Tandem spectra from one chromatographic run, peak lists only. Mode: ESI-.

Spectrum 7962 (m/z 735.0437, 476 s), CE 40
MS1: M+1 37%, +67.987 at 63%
217.2312 276
217.2567 999
273.2750 183
300.9803 301
405.4904 172
461.1252 183

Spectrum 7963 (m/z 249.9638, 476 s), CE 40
112.9846 999
113.9880 924
141.9273 65
192.1573 66

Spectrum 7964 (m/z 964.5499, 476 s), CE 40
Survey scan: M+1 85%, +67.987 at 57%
112.9849 332
154.9331 309
285.2492 319
300.9709 999
301.0255 625
320.8916 288
341.1764 340
598.8854 327
680.5532 340
683.7742 315

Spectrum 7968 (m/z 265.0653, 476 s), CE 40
96.9589 999

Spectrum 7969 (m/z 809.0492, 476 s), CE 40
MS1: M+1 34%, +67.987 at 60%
68.9685 87
92.8956 83
131.1491 86
206.0742 102
215.8323 999
300.9866 244
353.7421 91
383.3453 92

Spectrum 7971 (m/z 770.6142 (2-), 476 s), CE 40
152.9948 114
279.2329 999
279.2849 20
280.2363 708
281.2484 123
282.2519 100
283.2532 38
300.9879 95
590.5464 32
711.1331 29

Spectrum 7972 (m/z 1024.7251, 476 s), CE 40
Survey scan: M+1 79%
96.9589 511
133.0254 74
161.9125 66
265.1478 999
300.9961 147
322.9882 80
502.4683 77
712.7073 79

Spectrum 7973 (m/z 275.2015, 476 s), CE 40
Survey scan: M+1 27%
79.9566 42
130.9924 50
206.9882 84
214.9946 74
226.9938 72
231.2131 65
254.9900 185
275.2016 999

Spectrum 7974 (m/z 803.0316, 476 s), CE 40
65.0192 83
78.9584 108
255.2366 324
279.2329 999
300.9882 650
431.9591 131
710.7937 204

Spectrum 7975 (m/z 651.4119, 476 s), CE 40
84.8872 179
96.9595 463
265.1473 999
265.2427 202
272.8058 213
300.9968 710
482.8177 205

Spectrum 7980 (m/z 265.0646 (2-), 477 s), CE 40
96.9589 999

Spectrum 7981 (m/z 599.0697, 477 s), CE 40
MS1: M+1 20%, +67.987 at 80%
96.9595 259
109.0252 106
119.9102 99
141.8984 98
146.9615 131
174.9569 199
235.9902 98
265.1510 447
300.9901 999
327.9799 108
395.1090 258

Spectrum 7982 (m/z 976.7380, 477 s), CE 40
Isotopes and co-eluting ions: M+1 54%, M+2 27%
78.9581 237
255.2375 460
279.2325 999
292.7034 136
300.9734 549
301.0161 269
385.9550 135
492.7431 140
710.8499 168
755.4997 135
976.7404 977

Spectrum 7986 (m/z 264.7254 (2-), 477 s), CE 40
96.9589 999

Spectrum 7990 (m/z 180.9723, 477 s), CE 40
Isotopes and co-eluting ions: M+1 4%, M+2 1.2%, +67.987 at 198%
59.0127 27
71.0126 29
89.0231 33
101.0232 34
112.9844 999

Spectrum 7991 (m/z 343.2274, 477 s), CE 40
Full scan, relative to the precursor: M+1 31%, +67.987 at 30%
59.0130 148
96.0202 77
102.1351 80
107.0852 85
206.8990 123
216.8267 126
216.8463 287
216.8670 249
216.8873 83
233.1561 192
256.1523 81
262.9956 93
273.1878 97
281.2292 208
299.2405 98
300.9955 297
302.9890 213
314.9864 105
322.9972 247
325.2183 125
327.9992 75
343.2315 999

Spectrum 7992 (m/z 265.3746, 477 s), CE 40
96.9590 999

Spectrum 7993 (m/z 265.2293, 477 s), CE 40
96.9589 999

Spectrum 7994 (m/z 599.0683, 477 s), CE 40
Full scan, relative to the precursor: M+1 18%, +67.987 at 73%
59.9555 326
96.9595 535
111.8796 369
159.1857 386
174.9572 342
265.1523 999
300.9741 888
329.0950 314
395.1095 730

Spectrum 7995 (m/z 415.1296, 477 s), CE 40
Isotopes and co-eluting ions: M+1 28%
59.0131 18
133.8958 21
167.0884 25
169.0477 32
185.0777 322
301.0005 134
321.1367 20
326.9884 25
354.9906 21
374.9924 24
399.1026 27
415.1292 999

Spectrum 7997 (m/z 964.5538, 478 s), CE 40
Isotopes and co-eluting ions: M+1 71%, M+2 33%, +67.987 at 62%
88.8707 262
112.9853 307
135.8541 248
236.0726 228
300.9593 436
301.0129 999
355.8512 237
476.4868 286
476.8053 307
513.5126 290
710.8334 272
923.4677 276

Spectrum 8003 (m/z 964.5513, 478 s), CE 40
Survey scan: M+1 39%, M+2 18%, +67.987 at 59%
269.2658 159
300.9615 170
301.0033 999
546.8987 142
711.6143 413
921.3915 129

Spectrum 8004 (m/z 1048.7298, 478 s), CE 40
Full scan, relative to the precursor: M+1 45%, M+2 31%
96.9589 644
104.8917 94
193.8246 87
213.7499 894
265.1481 999
300.9695 136
301.0099 242
488.4477 116
816.8937 104
963.2613 97

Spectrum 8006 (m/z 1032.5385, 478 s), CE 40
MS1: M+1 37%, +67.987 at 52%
112.9852 287
120.8781 253
133.0317 225
282.1373 274
300.9758 999
301.0170 504
391.8263 236
710.8734 427
973.4100 280
974.7452 280

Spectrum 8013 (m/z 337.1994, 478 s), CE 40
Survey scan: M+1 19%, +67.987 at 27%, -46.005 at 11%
97.0658 57
113.0966 25
132.9794 45
200.9682 36
204.9911 22
225.2251 52
251.2059 64
266.9905 38
269.1628 28
269.1821 31
269.2125 999
276.9930 48
291.1989 53
296.9978 28
300.9871 54
316.9871 60
337.2006 519

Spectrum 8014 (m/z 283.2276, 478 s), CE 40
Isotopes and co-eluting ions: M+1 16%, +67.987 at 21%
99.0196 27
115.8934 21
118.9265 23
166.9933 47
178.9948 32
179.0139 25
194.9886 38
203.1713 24
213.7706 433
214.9934 57
216.9920 91
222.9828 34
242.9911 74
254.9874 43
262.9966 70
265.2196 45
283.2284 999

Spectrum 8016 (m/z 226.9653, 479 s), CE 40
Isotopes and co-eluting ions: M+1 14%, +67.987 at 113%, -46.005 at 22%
70.9982 53
86.9935 96
92.9953 58
102.9887 110
114.9875 205
128.9965 30
130.9826 776
139.0003 32
140.9964 86
142.9933 86
158.9777 999
159.0062 23
163.0002 85
178.9925 140
181.0725 60
187.0016 46
206.9872 144
225.0489 23

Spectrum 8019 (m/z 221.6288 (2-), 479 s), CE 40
72.5577 111
80.9203 102
94.9262 111
104.9958 147
105.8004 121
152.9966 155
153.1288 204
154.9918 999
164.0570 116
173.0047 119
180.9917 204
190.9992 132
192.9915 239
193.1229 136
200.9998 316
206.0243 378
218.0527 160
218.0878 339
260.0278 129

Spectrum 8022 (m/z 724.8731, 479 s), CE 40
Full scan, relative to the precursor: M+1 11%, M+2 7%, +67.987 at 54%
69.9469 58
86.0086 53
213.9141 999
300.9913 281
353.9581 61
597.8973 60

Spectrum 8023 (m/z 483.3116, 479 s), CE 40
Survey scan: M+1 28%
81.0334 215
123.0440 999
300.9896 86
315.2715 29
359.2594 72
483.3120 986

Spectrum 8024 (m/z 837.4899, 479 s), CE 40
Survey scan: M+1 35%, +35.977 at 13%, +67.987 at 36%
111.0664 125
159.1247 142
220.2466 110
279.2367 387
300.9958 999
385.4249 123
428.8151 136
710.2441 257

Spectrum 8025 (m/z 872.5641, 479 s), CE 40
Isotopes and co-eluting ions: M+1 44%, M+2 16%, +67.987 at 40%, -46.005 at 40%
112.9852 205
152.1907 134
164.9728 144
216.1888 267
216.2111 999
224.1474 146
300.9897 647
439.4092 140
593.2731 146

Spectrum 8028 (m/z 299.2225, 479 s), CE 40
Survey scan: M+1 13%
79.9573 46
94.9249 55
185.0086 48
190.9934 63
211.0013 51
218.9903 58
237.2222 212
238.9961 101
259.0031 64
278.9916 214
281.2126 494
282.9969 84
299.2235 999

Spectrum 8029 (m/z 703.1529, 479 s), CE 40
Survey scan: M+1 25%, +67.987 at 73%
173.0434 96
189.8220 88
214.8779 209
214.9028 999
233.8911 93
301.0027 244
316.2672 94
367.8615 93
472.8283 112
573.1138 102

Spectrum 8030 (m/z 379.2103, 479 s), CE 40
118.9651 56
146.9602 460
174.9553 999
242.9434 245

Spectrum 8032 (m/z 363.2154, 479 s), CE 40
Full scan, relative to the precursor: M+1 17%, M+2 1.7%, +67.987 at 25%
130.9824 82
158.9778 165
171.1019 284
195.1386 41
226.9660 70
277.2174 426
295.2279 999
300.9681 21
301.0112 23
317.2097 229
361.1994 25
363.2151 834

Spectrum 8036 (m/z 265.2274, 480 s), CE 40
96.9589 999

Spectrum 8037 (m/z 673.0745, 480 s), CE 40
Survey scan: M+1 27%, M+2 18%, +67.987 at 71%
62.8990 182
112.9849 229
265.1491 522
298.9886 242
300.9735 999
301.0149 549

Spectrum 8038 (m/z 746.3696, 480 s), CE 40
78.9583 301
111.0077 101
115.9916 97
152.9964 367
255.2329 674
256.2388 381
279.2327 999
280.2356 841
281.2507 143
282.2562 134
300.9906 875
304.0646 139
407.0841 100
710.1019 215

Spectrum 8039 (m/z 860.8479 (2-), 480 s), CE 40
140.6346 101
141.4471 107
164.2337 96
216.3604 999
241.0124 133
280.2358 161
281.2486 191
300.9793 165
301.0127 131
439.1646 130
559.3608 105
1715.1665 127

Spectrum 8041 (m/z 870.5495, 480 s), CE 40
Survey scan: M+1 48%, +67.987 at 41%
300.9780 999
301.0387 265
338.8595 271
414.2072 246
709.3205 294
709.5379 220
711.4319 248

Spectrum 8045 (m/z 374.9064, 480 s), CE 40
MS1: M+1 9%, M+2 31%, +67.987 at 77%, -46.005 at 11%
61.9887 34
96.9602 61
102.9557 999
112.9859 158
152.8787 33
170.9442 88
216.0032 248
216.0287 101
238.9316 220
295.0019 43
300.9976 113
314.9880 80
354.9975 77

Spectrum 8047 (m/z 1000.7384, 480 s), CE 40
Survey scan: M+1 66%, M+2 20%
217.0775 138
279.2339 999
300.9603 240
301.0027 588
378.4663 108
505.8294 125
710.4640 205
760.1327 122
1000.7386 815

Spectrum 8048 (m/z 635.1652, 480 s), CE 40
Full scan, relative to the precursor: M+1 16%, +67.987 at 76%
112.9851 89
120.0150 79
214.0737 188
214.0997 999
300.9904 325
549.7999 80

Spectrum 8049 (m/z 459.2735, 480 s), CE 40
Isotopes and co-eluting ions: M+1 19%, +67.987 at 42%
96.9595 82
109.9710 63
135.0456 119
201.0391 62
214.9625 62
265.1528 212
300.9820 270
311.0898 67
323.1111 64
381.0246 63
391.2853 761
399.2228 174
425.4189 76
459.2713 999

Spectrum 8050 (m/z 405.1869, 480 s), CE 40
112.9853 242
132.9795 165
214.9265 267
214.9523 999
240.9924 139
241.7510 98
260.9983 123
269.2126 479
300.9746 289
301.0165 191
314.2736 105
337.2030 384
337.2427 128

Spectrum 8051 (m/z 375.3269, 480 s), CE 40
75.8977 29
78.0318 25
96.9595 37
99.0065 34
102.9557 878
112.9843 181
170.9452 110
216.9885 34
238.9315 157
268.9880 30
300.9746 137
301.0160 71
314.9890 37
333.3213 84
334.9929 43
354.9895 60
375.3271 999

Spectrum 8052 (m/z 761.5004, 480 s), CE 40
76.9267 354
279.2364 999
300.9655 669
301.0140 666
454.0993 401
507.7104 320

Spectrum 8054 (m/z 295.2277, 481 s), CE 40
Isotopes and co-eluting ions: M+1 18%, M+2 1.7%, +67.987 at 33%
114.9880 7
130.9839 14
158.9776 35
171.1019 167
183.1031 6
195.1385 22
226.9680 6
277.1847 9
277.2173 261
295.2278 999

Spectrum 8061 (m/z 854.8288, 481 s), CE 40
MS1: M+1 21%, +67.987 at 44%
70.9631 104
300.9950 999
377.0280 127
637.8212 131
710.1297 338
726.7334 137

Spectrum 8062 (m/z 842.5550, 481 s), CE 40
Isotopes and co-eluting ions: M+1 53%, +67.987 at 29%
112.9303 145
279.2364 174
295.8765 188
300.9623 332
301.0039 999
441.9835 174
710.2562 315
835.1988 166

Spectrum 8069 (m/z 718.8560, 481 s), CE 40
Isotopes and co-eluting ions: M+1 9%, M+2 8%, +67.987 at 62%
102.9620 181
174.9574 211
300.9622 358
301.0042 999
709.9084 463

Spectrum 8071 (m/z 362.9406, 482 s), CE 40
114.9877 71
130.9826 155
158.9778 338
171.1020 242
195.1407 29
226.9652 130
277.2173 388
295.1930 30
295.2279 999
300.9710 50
301.0151 37
302.9891 28
317.2098 247
322.9970 34
343.0017 26

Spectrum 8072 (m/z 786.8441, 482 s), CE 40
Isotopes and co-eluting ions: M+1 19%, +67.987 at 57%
64.9499 301
255.8442 353
300.9675 707
301.0100 999
382.3560 309
407.3738 387
412.4479 341
525.9297 330

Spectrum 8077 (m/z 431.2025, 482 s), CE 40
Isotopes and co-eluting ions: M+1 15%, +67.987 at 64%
77.8710 67
89.0241 71
112.9845 853
114.9883 115
130.9839 257
140.8519 69
158.9777 586
171.1040 135
226.9656 363
256.0026 64
273.9288 71
277.2205 229
294.9542 85
295.2267 318
301.0043 121
317.2128 132
324.8407 63
350.9924 70
363.2151 999
390.9888 99
399.2228 153
411.0055 114

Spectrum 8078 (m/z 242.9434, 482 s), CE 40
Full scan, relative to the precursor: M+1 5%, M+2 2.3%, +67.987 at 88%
118.9651 143
146.9602 682
160.9763 26
174.9553 999

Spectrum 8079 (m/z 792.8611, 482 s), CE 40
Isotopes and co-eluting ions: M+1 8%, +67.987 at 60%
152.8931 105
178.8335 119
291.3526 123
300.9893 999
710.2628 272

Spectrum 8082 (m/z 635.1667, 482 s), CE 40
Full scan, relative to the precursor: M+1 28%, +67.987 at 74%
65.9071 147
97.9228 162
169.1251 155
218.9535 146
300.9753 999
301.0169 382
399.8090 167
447.2434 198

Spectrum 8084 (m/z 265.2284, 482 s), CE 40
96.9590 999
215.0784 31

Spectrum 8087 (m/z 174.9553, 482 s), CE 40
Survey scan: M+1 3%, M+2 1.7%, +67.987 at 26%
118.9651 310
146.9602 999
160.9761 38
174.9553 159

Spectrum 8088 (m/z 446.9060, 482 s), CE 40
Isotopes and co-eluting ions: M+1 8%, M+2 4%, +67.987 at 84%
118.9664 35
146.9602 478
174.9306 25
174.9554 999
214.7501 120
242.9434 456
310.9297 71

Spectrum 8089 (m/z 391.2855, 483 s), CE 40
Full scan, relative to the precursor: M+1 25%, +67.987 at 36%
68.9950 5
129.9511 5
220.9051 5
238.2355 5
300.9813 35
327.2739 21
329.2881 7
343.2654 24
345.2797 47
347.3015 14
355.2668 12
365.3113 14
391.2857 999

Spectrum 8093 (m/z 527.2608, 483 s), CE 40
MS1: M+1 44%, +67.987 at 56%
59.9045 106
83.9526 86
102.9568 100
112.9856 228
119.8907 85
144.9434 93
168.8308 95
214.2352 559
214.2614 999
248.1026 103
265.1515 200
300.9818 422
323.1140 117
391.2910 428
459.2716 843
506.9977 115

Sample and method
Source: Triticum aestivum
Instrument: Thermo Q Exactive HF-X Orbitrap
Strain: Zhoumai 22
Material: grain
Extract: 80% methanol
Method: negative polarity, C18
Sample: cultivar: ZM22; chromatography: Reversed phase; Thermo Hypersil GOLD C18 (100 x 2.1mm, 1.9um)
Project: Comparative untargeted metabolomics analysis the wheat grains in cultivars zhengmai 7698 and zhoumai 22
